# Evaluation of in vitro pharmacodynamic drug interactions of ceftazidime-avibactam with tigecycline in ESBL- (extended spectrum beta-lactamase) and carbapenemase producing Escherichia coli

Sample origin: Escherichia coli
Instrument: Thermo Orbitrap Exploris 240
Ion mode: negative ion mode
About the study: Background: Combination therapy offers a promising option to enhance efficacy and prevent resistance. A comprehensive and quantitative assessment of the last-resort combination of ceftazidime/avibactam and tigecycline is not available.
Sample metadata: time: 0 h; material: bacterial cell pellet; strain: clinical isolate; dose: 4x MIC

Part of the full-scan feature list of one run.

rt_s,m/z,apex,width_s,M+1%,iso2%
779,136.8919,3.0e5,35,-,-
779,116.9287,4.8e5,23,-,-
780,289.0333,6.0e5,6,8,-
781,61.0182,2.0e6,4,-,-
782,156.9911,4.0e5,8,-,-
782,129.0195,2.2e5,4,-,-
782,106.0412,9.9e4,2,-,-
784,155.0020,6.1e5,23,-,-
784,356.1722,8.1e4,33,-,-
785,61.0182,2.1e6,6,-,-
785,374.0635,4.1e5,6,26,-
785,111.0090,8.4e4,7,-,-
786,173.0094,9.9e5,6,6,-
786,129.0195,4.5e5,5,5,-
786,85.0296,1.8e5,6,-,-
786,384.0335,1.1e5,7,-,-
787,639.1092,1.7e6,5,25,5
787,601.1624,6.8e5,4,26,6
787,155.0020,6.4e5,12,-,-
787,179.0384,1.8e5,26,-,-
787,189.0520,1.7e5,5,8,-
787,61.0182,2.0e6,2,-,-
787,203.0676,1.1e5,5,-,-
791,61.0182,2.0e6,4,-,-
791,423.0307,1.4e5,21,-,-
793,61.0182,2.0e6,7,-,-
794,402.9957,2.1e6,7,10,3
794,424.9776,1.7e5,7,10,-
794,440.9516,7.4e4,7,-,-
795,78.9591,1.1e5,32,-,-
796,61.0182,2.0e6,2,-,-
799,61.0182,2.0e6,3,-,-
799,313.9313,1.9e5,28,-,-
800,96.9697,6.6e5,7,-,-
800,83.0252,4.4e5,24,-,-
800,106.0412,1.5e5,2,-,-
800,232.9249,9.4e4,28,-,-
800,156.9911,4.1e5,14,-,-
800,146.9662,3.0e5,7,-,-
801,133.0144,6.9e5,16,-,-
804,286.9122,1.6e5,20,-,-
804,250.9818,2.1e5,28,-,-
804,235.9538,2.0e5,29,-,-
804,278.0008,1.4e5,29,-,-
804,252.9788,8.0e4,22,-,-
805,133.0144,1.1e6,4,-,-
805,210.9319,1.7e5,31,-,-
805,531.2423,1.5e5,6,21,-
805,141.0171,2.1e6,3,-,-
806,61.0182,2.0e6,4,-,-
807,96.9602,1.0e6,3,-,-
808,259.0226,3.9e5,6,6,-
808,241.0581,1.7e5,4,-,-
808,179.0384,1.5e5,5,-,-
808,196.9047,7.2e4,11,-,-
809,141.0171,2.2e6,3,-,-
809,149.0094,1.5e5,9,-,-
809,237.9532,8.9e4,22,18,-
809,133.0144,2.0e6,4,-,-
809,134.8948,1.0e6,62,-,-
809,195.9061,8.6e5,9,9,3
809,191.0200,7.0e5,6,6,-
809,236.9531,6.1e5,62,-,-
809,236.9882,3.3e5,6,-,-
809,174.9377,3.3e5,3,-,-
809,136.8919,3.2e5,37,-,-
809,192.9116,3.0e5,9,-,-
809,196.8951,2.5e5,3,-,-
809,205.0356,1.8e5,8,9,-
809,252.9150,1.6e5,3,-,-
809,196.9028,1.3e5,8,-,-
809,138.9709,1.3e5,6,-,-
809,265.1482,9.9e4,7,10,-
809,311.1690,8.2e4,7,-,-
809,314.9656,7.8e4,5,-,-
809,274.8726,7.3e4,4,-,-
810,116.9287,5.4e5,32,-,-
810,135.8950,1.2e5,66,-,-
810,98.9560,1.1e5,5,-,-
810,216.9097,8.3e4,6,-,-
810,235.9919,8.0e4,6,-,-
810,822.6266,1.3e5,9,112,-
810,808.6231,7.6e4,9,-,-
811,155.0020,6.5e5,14,-,-
812,133.0144,2.1e6,6,-,-
812,61.0182,2.0e6,14,-,-
813,155.0020,6.8e5,4,-,-
814,179.0384,1.7e5,6,-,-
814,386.0168,3.2e5,8,9,-
816,156.9911,3.9e5,7,-,-
816,89.0245,3.8e5,4,-,-
818,155.0020,6.4e5,2,-,-
819,258.0386,3.5e5,9,9,-
819,232.9249,9.6e4,20,-,-
819,156.9911,3.8e5,3,-,-
820,61.0182,2.0e6,5,-,-
820,286.9122,1.5e5,20,-,-
821,235.9538,2.0e5,22,-,-
822,313.9313,1.8e5,18,-,-
823,184.9859,9.4e5,5,3,1
823,116.9287,4.5e5,16,-,-
824,141.0171,2.2e6,10,-,-
825,155.0020,6.4e5,8,-,-
825,208.9348,4.7e5,24,-,-
825,146.9662,2.3e5,19,-,-
825,210.9319,1.9e5,24,-,-
827,278.0007,1.5e5,23,-,-
828,156.9911,4.0e5,9,-,-
829,141.0171,2.0e6,3,-,-
830,155.0020,6.6e5,7,-,-
830,808.6230,2.7e5,9,-,-
830,794.6194,7.4e4,7,32,-
830,156.9911,3.8e5,14,-,-
830,809.2916,2.3e5,9,9,-
831,220.9712,8.2e4,26,-,-
832,429.0884,3.6e5,29,11,11
832,808.9573,3.4e5,9,14,-
832,809.6260,1.1e5,8,-,-
832,340.1132,1.7e5,5,13,-
832,794.9537,8.3e4,7,-,-
832,356.0871,7.7e4,5,-,-
833,141.0171,2.0e6,8,-,-
834,356.1722,7.8e4,28,-,-
835,106.0412,1.6e5,3,-,-
835,274.1411,2.1e5,5,13,-
836,61.0182,2.2e6,7,-,-
837,433.1322,1.2e5,9,14,-
837,279.0351,1.0e5,12,-,-
837,449.1062,1.1e5,9,22,-
838,411.1505,8.3e5,8,17,3
838,489.0934,1.5e5,7,-,-
838,801.3249,1.5e5,5,34,-
838,487.1455,8.4e4,7,-,-
838,458.5635,7.2e4,7,-,-
839,149.0094,1.2e5,6,-,-
839,487.1354,1.1e5,7,23,-
839,97.2931,9.7e4,6,-,-
839,235.9739,8.4e4,23,-,-
839,89.0245,4.0e5,46,4,-
839,779.3427,2.7e5,5,36,12
840,73.0296,5.1e5,9,-,-
840,445.0881,5.0e5,6,16,45
840,427.1242,3.7e5,7,17,8
840,386.1216,9.8e4,5,-,-
840,83.0252,4.5e5,66,-,-
840,106.0412,1.6e5,2,-,-
840,389.0623,1.2e5,6,-,-
840,587.9792,1.0e5,12,-,-
840,234.9761,9.1e4,15,-,-
841,426.0229,3.3e5,13,-,-
841,263.4756,2.5e5,11,23,-
841,235.9918,1.2e5,13,-,-
842,191.0200,8.3e5,8,-,-
842,236.9882,5.1e5,13,5,-
842,575.1609,8.2e4,7,-,-
842,505.9888,1.8e6,10,11,-
842,184.9859,1.1e6,3,-,-
842,78.9591,1.2e5,5,-,-
842,314.9657,1.2e5,12,-,-
844,61.0183,2.0e6,4,-,-
844,156.9911,3.3e5,3,-,-
844,527.9709,1.4e5,7,-,-
846,141.0171,1.9e6,7,-,-
846,184.9859,1.8e6,12,3,1
846,226.9422,1.3e5,9,-,-
847,402.0118,2.2e6,7,9,2
847,61.0182,2.2e6,9,-,-
847,191.0200,1.0e6,8,7,2
847,195.9061,5.2e5,11,9,3
847,205.0356,3.7e5,18,8,-
847,196.9028,8.2e4,10,22,-
847,134.8951,4.8e5,3,-,-
847,192.9117,1.8e5,11,-,-
847,273.8834,9.0e4,10,-,-
847,137.0279,7.4e4,24,-,-
848,236.9531,5.0e5,12,-,-
848,272.8835,4.4e5,11,-,-
848,134.0178,2.6e5,25,-,-
848,423.9937,1.4e5,8,12,-
848,71.0139,8.7e4,58,-,-
849,275.0888,2.8e5,6,12,-
849,115.0039,2.6e5,18,-,-
850,73.0296,5.0e5,4,-,-
850,206.9679,8.6e4,11,-,-
851,61.0183,2.0e6,3,-,-
851,156.9911,3.8e5,9,-,-
852,155.0020,7.2e5,27,-,-
852,337.0782,4.6e5,6,13,-
852,116.9287,4.6e5,14,-,-
852,96.9698,3.9e5,51,-,-
852,604.0702,2.3e5,4,17,-
853,141.0171,1.9e6,4,-,-
853,620.0537,4.2e5,6,20,5
853,106.0412,1.2e5,3,-,-
853,402.9957,1.0e5,8,-,-
853,309.5236,8.8e4,6,-,-
855,179.0384,1.9e5,80,-,-
856,73.0296,5.1e5,9,-,-
856,172.9582,4.8e5,9,-,-
856,196.9946,1.9e5,18,-,-
